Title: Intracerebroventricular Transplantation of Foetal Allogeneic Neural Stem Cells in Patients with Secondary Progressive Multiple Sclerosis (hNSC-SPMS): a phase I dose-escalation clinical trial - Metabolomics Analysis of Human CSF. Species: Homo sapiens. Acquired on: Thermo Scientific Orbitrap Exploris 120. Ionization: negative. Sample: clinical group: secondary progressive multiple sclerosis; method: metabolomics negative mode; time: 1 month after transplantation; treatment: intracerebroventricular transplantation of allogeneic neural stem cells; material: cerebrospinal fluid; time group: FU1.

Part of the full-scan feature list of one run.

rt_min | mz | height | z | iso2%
1.83 | 93.0014 | 9.9e4 | - | -
1.83 | 219.0878 | 9.6e4 | - | -
1.83 | 117.0557 | 7.0e4 | - | -
1.83 | 277.0753 | 6.7e4 | - | -
1.84 | 315.1814 | 1.1e6 | 1 | -
1.84 | 121.0295 | 2.4e5 | - | -
1.84 | 259.1187 | 7.8e4 | - | -
1.84 | 199.0976 | 7.5e4 | - | -
1.84 | 213.0256 | 1.1e6 | - | -
1.84 | 167.0201 | 1.0e6 | - | -
1.84 | 285.1344 | 8.6e5 | 1 | -
1.84 | 228.0409 | 4.4e5 | - | -
1.84 | 91.0221 | 1.8e5 | - | -
1.84 | 175.0796 | 1.4e5 | - | -
1.84 | 185.0819 | 1.3e5 | - | -
1.84 | 237.0441 | 1.2e5 | - | -
1.84 | 209.0820 | 1.1e5 | - | -
1.84 | 94.9806 | 1.1e5 | - | -
1.84 | 197.1183 | 7.7e4 | - | -
1.85 | 243.1601 | 1.3e6 | - | -
1.85 | 162.0561 | 5.1e5 | - | -
1.85 | 301.0413 | 2.2e5 | - | -
1.85 | 211.0612 | 1.9e5 | - | -
1.85 | 223.0203 | 8.9e4 | - | -
1.85 | 136.8631 | 8.2e4 | - | -
1.85 | 177.0951 | 7.5e4 | - | -
1.85 | 222.0704 | 7.4e4 | - | -
1.85 | 231.0877 | 6.9e4 | - | -
1.85 | 259.1551 | 6.7e4 | - | -
1.85 | 225.0077 | 3.6e5 | - | -
1.85 | 249.1530 | 2.1e5 | - | -
1.85 | 321.0684 | 1.1e5 | - | -
1.85 | 317.1607 | 1.0e5 | - | -
1.85 | 377.0761 | 9.4e4 | - | -
1.85 | 211.1339 | 8.9e4 | - | -
1.85 | 355.0285 | 8.8e4 | - | -
1.85 | 223.1006 | 7.1e4 | - | -
1.86 | 300.0435 | 2.9e5 | 1 | -
1.86 | 353.0316 | 2.6e5 | - | -
1.86 | 163.0765 | 1.9e5 | - | -
1.86 | 201.1133 | 1.5e5 | - | -
1.86 | 279.0481 | 1.1e5 | - | -
1.86 | 355.0183 | 1.1e5 | - | -
1.86 | 381.0475 | 9.9e4 | - | -
1.86 | 267.1602 | 8.2e4 | - | -
1.86 | 329.1094 | 6.8e4 | - | -
1.86 | 271.1552 | 6.7e4 | - | -
1.86 | 317.0470 | 6.4e4 | - | -
1.86 | 185.1183 | 1.0e6 | 1 | -
1.86 | 175.0616 | 6.3e5 | - | -
1.86 | 276.0538 | 4.0e5 | - | -
1.86 | 302.0733 | 3.3e5 | - | -
1.86 | 120.0316 | 2.5e5 | - | -
1.86 | 356.0162 | 1.7e5 | - | -
1.86 | 241.1081 | 1.4e5 | - | -
1.86 | 155.0826 | 7.0e4 | - | -
1.87 | 80.9169 | 4.5e5 | - | -
1.87 | 321.0808 | 2.4e5 | - | -
1.87 | 297.1343 | 1.1e5 | - | -
1.87 | 357.1555 | 8.1e4 | - | -
1.87 | 367.0317 | 6.8e4 | - | -
1.87 | 363.0604 | 6.5e4 | - | -
1.87 | 300.0982 | 7.7e5 | 1 | -
1.87 | 377.0217 | 1.8e5 | - | -
1.87 | 194.9058 | 1.3e5 | - | -
1.87 | 291.1449 | 7.3e4 | - | -
1.87 | 341.1793 | 7.3e4 | - | -
1.87 | 223.0640 | 6.7e4 | - | -
1.87 | 122.0247 | 6.4e4 | - | -
1.87 | 221.0671 | 8.4e5 | - | -
1.87 | 149.0096 | 3.4e5 | - | -
1.87 | 182.0354 | 1.9e5 | - | -
1.87 | 183.0326 | 1.5e5 | - | -
1.87 | 278.0507 | 1.3e5 | - | -
1.87 | 104.9539 | 7.4e4 | - | -
1.87 | 283.1188 | 7.0e4 | - | -
1.88 | 132.8679 | 4.3e5 | - | -
1.88 | 201.1496 | 3.1e5 | - | -
1.88 | 269.0965 | 1.5e5 | - | -
1.88 | 136.8632 | 1.3e5 | - | -
1.88 | 522.1374 | 9.9e4 | - | -
1.88 | 445.1380 | 8.3e4 | - | -
1.88 | 113.0608 | 7.4e4 | - | -
1.88 | 343.1250 | 6.8e4 | - | -
1.88 | 523.1343 | 6.6e4 | - | -
1.88 | 99.0452 | 6.1e4 | - | -
1.88 | 301.0957 | 7.0e5 | - | -
1.88 | 207.1057 | 6.7e5 | - | -
1.88 | 297.0751 | 6.3e5 | - | -
1.88 | 121.0295 | 4.3e5 | - | -
1.88 | 286.0826 | 4.3e5 | 1 | -
1.88 | 262.0979 | 3.4e5 | - | -
1.88 | 482.2612 | 1.7e5 | - | -
1.88 | 310.1636 | 1.4e5 | - | -
1.88 | 322.1186 | 1.3e5 | - | -
1.88 | 141.0921 | 1.2e5 | - | -
1.88 | 327.1635 | 1.2e5 | - | -
1.88 | 112.9880 | 9.9e4 | - | -
1.88 | 403.2337 | 9.0e4 | - | -
1.88 | 237.1166 | 8.9e4 | - | -
1.88 | 264.1580 | 8.6e4 | - | -
1.88 | 118.0160 | 6.5e4 | - | -
1.88 | 353.0705 | 6.4e4 | - | -
1.89 | 307.1039 | 1.1e6 | 1 | -
1.89 | 129.0921 | 7.8e5 | - | -
1.89 | 225.0076 | 6.8e5 | - | -
1.89 | 339.0028 | 2.4e5 | - | -
1.89 | 91.0220 | 1.7e5 | - | -
1.89 | 267.0725 | 1.5e5 | - | -
1.89 | 324.1792 | 1.3e5 | - | -
1.89 | 185.1003 | 1.0e5 | - | -
1.89 | 329.2334 | 8.5e4 | - | -
1.89 | 485.2969 | 8.3e4 | - | -
1.89 | 211.0972 | 7.1e4 | - | -
1.89 | 257.0966 | 6.0e5 | - | -
1.89 | 161.1003 | 5.9e5 | - | -
1.89 | 225.1497 | 3.1e5 | - | -
1.89 | 297.0653 | 1.1e5 | - | -
1.89 | 259.0826 | 8.0e4 | - | -
1.90 | 146.0248 | 8.0e5 | 1 | -
1.90 | 253.1445 | 2.5e5 | - | -
1.90 | 587.3073 | 1.2e5 | - | -
1.90 | 366.2220 | 1.1e5 | - | -
1.90 | 162.0197 | 7.5e4 | - | -
1.90 | 302.0991 | 6.6e4 | - | -
1.90 | 209.1547 | 9.9e4 | - | -
1.90 | 429.1801 | 9.1e4 | - | -
1.90 | 387.2024 | 6.8e4 | - | -
1.90 | 352.2063 | 6.2e4 | - | -
1.91 | 151.0401 | 1.0e6 | - | -
1.91 | 199.1340 | 2.8e5 | - | -
1.91 | 136.0166 | 9.8e4 | - | -
1.91 | 329.2882 | 6.4e4 | - | -
1.91 | 117.9287 | 3.5e5 | - | -
1.91 | 102.9568 | 2.3e5 | - | -
1.92 | 127.0013 | 1.4e6 | - | -
1.92 | 279.0126 | 1.1e6 | - | -
1.92 | 301.0057 | 8.2e5 | - | -
1.92 | 305.0315 | 5.8e5 | - | -
1.92 | 135.0452 | 3.0e5 | - | -
1.92 | 281.0882 | 1.7e5 | - | -
1.92 | 118.9269 | 1.2e5 | - | -
1.92 | 338.0602 | 1.8e5 | - | -
1.92 | 375.0242 | 1.7e5 | - | -
1.92 | 302.0052 | 1.6e5 | - | -
1.92 | 235.9792 | 1.6e5 | - | -
1.92 | 80.0016 | 1.3e5 | - | -
1.92 | 74.9900 | 1.3e5 | - | -
1.92 | 129.9758 | 8.9e4 | - | -
1.92 | 155.0714 | 8.8e4 | - | -
1.92 | 146.9660 | 2.6e5 | - | -
1.92 | 125.9003 | 2.3e5 | - | -
1.92 | 169.0345 | 2.2e5 | - | -
1.92 | 507.1216 | 1.9e5 | - | -
1.92 | 160.9355 | 1.4e5 | - | -
1.92 | 194.9887 | 1.0e5 | - | -
1.92 | 641.0910 | 1.0e5 | - | -
1.92 | 118.9695 | 9.5e4 | - | -
1.92 | 445.0848 | 9.5e4 | - | -
1.92 | 325.1842 | 8.9e4 | - | -
1.92 | 357.0140 | 8.3e4 | - | -
1.92 | 127.8973 | 8.0e4 | - | -
1.93 | 301.0233 | 6.7e5 | - | -
1.93 | 353.0135 | 6.3e5 | 1 | 67
1.93 | 359.0655 | 5.4e5 | - | -
1.93 | 212.0459 | 4.7e5 | - | -
1.93 | 91.0221 | 4.4e5 | - | -
1.93 | 309.1380 | 4.3e5 | - | -
1.93 | 156.9909 | 3.5e5 | - | -
1.93 | 74.9908 | 2.8e5 | - | -
1.93 | 313.1145 | 2.6e5 | - | -
1.93 | 235.1191 | 2.4e5 | - | -
1.93 | 135.0425 | 1.6e5 | - | -
1.93 | 238.0980 | 1.5e5 | - | -
1.93 | 212.8347 | 1.5e5 | - | -
1.93 | 335.0213 | 1.5e5 | - | -
1.93 | 314.0828 | 1.5e5 | - | -
1.93 | 743.1389 | 1.4e5 | - | -
1.93 | 177.0923 | 1.3e5 | - | -
1.93 | 71.0139 | 1.3e5 | - | -
1.93 | 317.0371 | 1.0e5 | - | -
1.93 | 146.0347 | 9.9e4 | - | -
1.93 | 201.9061 | 8.0e4 | - | -
1.93 | 297.0751 | 1.4e6 | - | -
1.93 | 262.0979 | 8.0e5 | - | -
1.93 | 237.0620 | 6.3e5 | - | -
1.93 | 461.1161 | 5.9e5 | - | -
1.93 | 283.1040 | 3.2e5 | - | -
1.93 | 116.9725 | 2.2e5 | - | -
1.93 | 345.0498 | 1.8e5 | - | -
1.93 | 136.8631 | 1.8e5 | - | -
1.93 | 73.0295 | 1.5e5 | - | -
1.93 | 375.1662 | 1.3e5 | - | -
1.93 | 193.0871 | 1.2e5 | - | -
1.93 | 315.1450 | 1.2e5 | - | -
1.93 | 365.1404 | 1.2e5 | - | -
1.93 | 208.1091 | 8.5e4 | - | -
1.94 | 300.0256 | 9.3e5 | 1 | -
1.94 | 255.0810 | 3.5e5 | - | -
1.94 | 329.1971 | 2.2e5 | - | -
1.94 | 169.0870 | 1.9e5 | - | -
1.94 | 177.0407 | 1.5e5 | - | -
1.94 | 165.8374 | 1.1e5 | - | -
1.94 | 279.0126 | 1.3e6 | - | -
1.94 | 291.0158 | 9.6e5 | - | -
1.94 | 278.0151 | 4.4e5 | - | -
1.94 | 181.0358 | 4.3e5 | - | -
1.94 | 288.0437 | 3.6e5 | - | -
1.94 | 144.0455 | 3.3e5 | - | -
1.94 | 227.0412 | 2.4e5 | - | -
1.94 | 373.0452 | 2.0e5 | - | -
1.94 | 259.0826 | 1.7e5 | - | -
1.94 | 289.0413 | 1.5e5 | - | -
1.94 | 167.0201 | 1.4e5 | - | -
1.94 | 155.1078 | 6.6e4 | - | -
1.95 | 385.1539 | 8.6e5 | - | -
1.95 | 222.1211 | 7.0e5 | 1 | -
1.95 | 126.9647 | 6.6e5 | - | -
1.95 | 601.3229 | 4.0e5 | 1 | -
1.95 | 253.0933 | 2.3e5 | - | -
1.95 | 295.0860 | 1.7e5 | - | -
1.95 | 228.9906 | 1.0e5 | - | -
1.95 | 381.1951 | 8.7e4 | - | -
1.95 | 275.1687 | 7.4e4 | - | -
1.95 | 82.9541 | 6.3e4 | - | -
1.95 | 124.0404 | 6.3e4 | - | -
1.95 | 473.4032 | 1.3e6 | 1 | -
1.95 | 307.1139 | 2.7e5 | - | -
1.95 | 215.0329 | 1.4e5 | - | -
1.95 | 214.8329 | 1.3e5 | - | -
1.95 | 271.1551 | 1.2e5 | - | -
1.95 | 329.1607 | 7.1e4 | - | -
1.95 | 327.2179 | 6.5e4 | - | -
1.96 | 449.3125 | 4.3e5 | - | -
1.96 | 201.0664 | 2.7e5 | - | -
1.96 | 183.1005 | 1.9e5 | - | -
1.96 | 239.0952 | 1.4e5 | - | -
1.96 | 323.1685 | 1.3e5 | - | -
1.96 | 463.1128 | 1.3e5 | - | -
1.96 | 167.8364 | 1.3e5 | - | -
1.96 | 401.2181 | 1.1e5 | - | -
1.96 | 298.1231 | 1.0e5 | - | -
1.96 | 329.1759 | 7.8e4 | - | -
1.96 | 207.1058 | 9.5e5 | - | -
1.96 | 80.9168 | 4.3e5 | - | -
1.96 | 103.0401 | 3.6e5 | - | -
1.96 | 522.1376 | 9.9e4 | - | -
1.96 | 163.0401 | 9.9e4 | - | -
1.96 | 371.1244 | 9.1e4 | - | -
1.96 | 87.0452 | 7.2e4 | - | -
1.96 | 181.0870 | 6.2e4 | - | -
1.96 | 301.0601 | 1.2e6 | - | -
1.96 | 287.0445 | 1.0e6 | - | -
1.96 | 150.9888 | 3.4e5 | - | -
1.96 | 369.1272 | 3.1e5 | - | -
1.96 | 379.1561 | 2.6e5 | - | -
1.96 | 226.9869 | 2.4e5 | - | -
1.96 | 235.0647 | 2.0e5 | - | -
1.96 | 212.1292 | 9.7e4 | - | -
1.96 | 300.0437 | 8.6e4 | - | -
1.96 | 162.0999 | 6.8e4 | - | -
1.97 | 237.0984 | 1.0e6 | - | -
1.97 | 279.1636 | 9.1e5 | 1 | -
1.97 | 393.1717 | 3.3e5 | 1 | -
1.97 | 138.0197 | 2.8e5 | - | -
1.97 | 329.2334 | 1.2e5 | - | -
1.97 | 557.3545 | 7.4e4 | - | -
1.97 | 299.0265 | 1.0e6 | - | -
1.97 | 161.1004 | 1.0e6 | 1 | -
1.97 | 123.9021 | 4.5e5 | - | -
1.97 | 168.0302 | 2.5e5 | - | -
1.97 | 339.1812 | 1.7e5 | - | -
1.97 | 273.0752 | 1.3e5 | - | -
1.97 | 315.1812 | 7.0e4 | - | -
1.98 | 223.7983 | 5.2e5 | - | -
1.98 | 445.2961 | 1.1e5 | - | -
1.98 | 261.0804 | 9.4e4 | - | -
1.98 | 94.9806 | 9.4e4 | - | -
1.98 | 277.1807 | 8.2e4 | - | -
1.98 | 297.2071 | 7.5e4 | - | -
1.98 | 253.0753 | 2.1e5 | - | -
1.98 | 332.1739 | 1.2e5 | - | -
1.98 | 171.1391 | 1.1e5 | - | -
1.99 | 329.2882 | 3.4e5 | - | -
1.99 | 521.1372 | 2.6e5 | - | -
1.99 | 251.0776 | 1.0e5 | - | -
1.99 | 307.1550 | 7.8e4 | - | -
1.99 | 191.0563 | 6.7e4 | - | -
1.99 | 407.1873 | 2.8e5 | 1 | -
1.99 | 147.9465 | 2.3e5 | - | -
1.99 | 383.1429 | 2.3e5 | - | -
1.99 | 462.1156 | 2.0e5 | - | -
1.99 | 129.0921 | 1.9e5 | - | -
1.99 | 337.1843 | 1.1e5 | - | -
1.99 | 156.0667 | 1.1e5 | - | -
1.99 | 239.0233 | 1.1e5 | - | -
1.99 | 410.1618 | 9.9e4 | - | -
2.00 | 397.2266 | 9.4e5 | - | -
2.00 | 404.1493 | 1.1e5 | - | -
2.00 | 238.1017 | 1.0e5 | - | -
2.00 | 199.1340 | 6.1e5 | 1 | -
2.00 | 441.2530 | 5.2e5 | - | -
2.00 | 323.1900 | 2.9e5 | - | -
2.00 | 805.7155 | 1.2e5 | - | -
2.00 | 269.1759 | 9.4e4 | - | -
2.00 | 269.2122 | 8.9e4 | - | -
2.00 | 253.1445 | 6.4e4 | - | -
2.01 | 178.0768 | 6.3e5 | - | -
2.01 | 161.0458 | 6.2e5 | - | -
2.01 | 318.0360 | 6.1e5 | - | -
2.01 | 275.1141 | 5.4e5 | - | -
2.01 | 319.0339 | 4.9e5 | - | -
2.01 | 257.1758 | 4.9e5 | 1 | -
2.01 | 261.0984 | 4.9e5 | - | -
2.01 | 354.0124 | 2.7e5 | - | -
2.01 | 415.2339 | 2.3e5 | - | -
2.01 | 722.3521 | 1.6e5 | - | -
2.01 | 319.2314 | 9.2e4 | - | -
2.01 | 185.1547 | 6.1e4 | - | -
2.01 | 363.0424 | 1.4e6 | - | -
2.01 | 355.0106 | 8.4e5 | - | -
2.01 | 708.3486 | 5.3e5 | 3 | -
2.01 | 380.0326 | 3.4e5 | - | -
2.01 | 321.1196 | 2.7e5 | - | -
2.01 | 364.0414 | 2.3e5 | - | -
2.01 | 365.0392 | 2.1e5 | - | -
2.01 | 347.0112 | 2.1e5 | - | -
2.01 | 336.9824 | 2.0e5 | - | -
2.01 | 303.0025 | 1.8e5 | - | -
2.01 | 367.0294 | 1.2e5 | - | -
2.01 | 169.0870 | 9.4e4 | - | -
2.01 | 311.0907 | 8.6e4 | - | -
2.01 | 241.1081 | 7.4e4 | - | -
2.01 | 127.8973 | 7.4e4 | - | -
2.01 | 330.2917 | 7.4e4 | - | -
2.01 | 219.1026 | 6.9e4 | - | -
2.01 | 404.2918 | 6.8e4 | - | -
2.01 | 301.0057 | 1.4e6 | - | -
2.01 | 403.1967 | 2.4e5 | - | -
2.01 | 313.0421 | 1.7e5 | - | -
2.01 | 409.2364 | 1.6e5 | - | -
2.01 | 389.1817 | 1.3e5 | - | -
2.01 | 211.1339 | 1.0e5 | - | -
2.01 | 282.9952 | 8.0e4 | - | -
2.01 | 931.4945 | 7.4e4 | 2 | -
2.02 | 179.9858 | 3.6e5 | - | -
2.02 | 445.2961 | 2.6e5 | - | -
2.02 | 397.1584 | 1.7e5 | - | -
2.02 | 291.1602 | 9.0e4 | - | -
2.02 | 303.1815 | 8.7e4 | - | -
2.02 | 804.1975 | 6.8e4 | - | -
2.02 | 300.0257 | 6.3e5 | - | -
2.02 | 307.1947 | 6.1e5 | 1 | -
2.02 | 237.0440 | 5.8e5 | - | -
2.02 | 335.1173 | 5.0e5 | - | -
2.02 | 358.9932 | 1.4e5 | - | -
2.02 | 371.0939 | 1.2e5 | - | -
2.02 | 497.1287 | 1.0e5 | - | -
2.02 | 655.1590 | 7.6e4 | - | -
2.02 | 255.1602 | 7.4e4 | - | -
2.03 | 225.1244 | 1.4e6 | - | -
2.03 | 337.2056 | 9.2e5 | - | -
2.03 | 166.9937 | 4.6e5 | - | -
2.03 | 335.1353 | 3.3e5 | - | -
2.03 | 285.1708 | 2.9e5 | - | -
2.03 | 259.1191 | 2.8e5 | - | -
2.03 | 277.1297 | 2.5e5 | - | -
2.03 | 182.9549 | 1.5e5 | - | -
2.03 | 303.0569 | 1.4e5 | - | -
2.03 | 431.0324 | 1.1e5 | - | -
2.03 | 395.1381 | 1.1e5 | - | -
2.03 | 269.0339 | 9.1e4 | - | -
2.03 | 227.0149 | 7.7e4 | - | -
2.03 | 138.8602 | 7.1e4 | - | -
2.03 | 143.0212 | 6.4e4 | - | -
2.03 | 277.1445 | 6.2e5 | - | -
2.03 | 270.2075 | 5.5e5 | - | -
2.03 | 226.0247 | 3.5e5 | - | -
2.03 | 291.0312 | 2.7e5 | - | -
2.03 | 302.0593 | 2.6e5 | - | -
2.03 | 167.0201 | 2.1e5 | - | -
2.03 | 447.1697 | 1.1e5 | - | -
2.03 | 317.0793 | 8.3e4 | - | -
2.04 | 158.0612 | 6.4e5 | - | -
2.04 | 427.0325 | 5.1e5 | 1 | 44
2.04 | 391.0557 | 1.5e5 | - | -
2.04 | 187.0976 | 6.2e4 | - | -
2.04 | 381.2317 | 6.9e5 | - | -
2.04 | 417.2107 | 6.2e5 | 1 | -
2.04 | 165.9791 | 3.6e5 | - | -
2.04 | 175.0765 | 1.9e5 | - | -
2.04 | 433.0121 | 1.4e5 | - | -
2.04 | 454.0516 | 1.4e5 | - | -
2.04 | 93.0207 | 1.4e5 | - | -
2.04 | 103.9567 | 1.2e5 | - | -
2.04 | 917.4783 | 9.3e4 | - | -
2.04 | 417.1557 | 9.2e4 | - | -
2.04 | 430.1817 | 7.5e4 | - | -
2.04 | 349.0907 | 7.1e4 | - | -
2.05 | 152.0353 | 1.2e6 | - | -
